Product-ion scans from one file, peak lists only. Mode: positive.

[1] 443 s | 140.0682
140.0682|999

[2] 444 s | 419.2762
419.2764|999

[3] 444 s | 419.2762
165.0523|46, 419.2765|999

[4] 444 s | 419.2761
165.0521|43, 419.2761|999

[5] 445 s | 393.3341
392.3309|999, 393.3341|294

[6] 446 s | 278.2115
278.2115|999

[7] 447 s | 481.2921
355.2239|113, 481.2921|999

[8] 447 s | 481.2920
355.2241|108, 481.2922|999

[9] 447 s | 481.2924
355.2241|120, 481.2923|999

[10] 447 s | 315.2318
315.2316|999

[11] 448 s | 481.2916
355.2238|116, 481.2917|999

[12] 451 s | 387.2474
387.2473|999

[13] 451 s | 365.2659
305.2448|32, 365.2660|999

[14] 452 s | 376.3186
376.3185|999

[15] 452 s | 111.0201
88.0042|999, 97.0095|643, 99.5122|208

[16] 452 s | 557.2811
377.1661|188, 378.1694|54, 421.1558|721, 422.1591|198, 557.2811|999

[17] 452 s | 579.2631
399.1481|999, 443.1379|128, 579.2631|620

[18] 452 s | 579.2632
399.1481|999, 443.1380|120, 579.2632|621

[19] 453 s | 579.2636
399.1486|999, 443.1385|108, 579.2637|600

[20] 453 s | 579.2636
399.1485|999, 443.1388|75, 579.2635|683

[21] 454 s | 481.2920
355.2240|89, 481.2922|999

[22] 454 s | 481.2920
355.2241|84, 481.2922|999

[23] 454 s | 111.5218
88.0043|999, 89.0020|942, 97.0096|600, 98.0073|583

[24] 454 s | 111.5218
88.0043|999, 89.0020|962, 97.0096|668, 98.0073|547

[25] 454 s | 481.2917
355.2239|86, 481.2920|999

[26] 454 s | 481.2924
355.2243|85, 481.2926|999

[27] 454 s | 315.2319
315.2318|999

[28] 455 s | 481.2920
355.2241|84, 481.2922|999

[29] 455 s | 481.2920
355.2241|372, 481.2921|999

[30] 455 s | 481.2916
355.2240|80, 481.2920|999

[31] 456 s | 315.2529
315.2530|999

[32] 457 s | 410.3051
410.3053|999

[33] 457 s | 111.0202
88.0042|999, 97.0095|598, 99.5121|184

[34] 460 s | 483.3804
453.3703|83, 483.3806|999

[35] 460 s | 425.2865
425.2865|999

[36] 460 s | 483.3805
453.3705|80, 483.3809|999

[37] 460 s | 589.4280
589.4280|999

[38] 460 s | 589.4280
589.4283|999

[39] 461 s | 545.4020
545.4019|999

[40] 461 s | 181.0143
116.9719|999, 139.9879|490
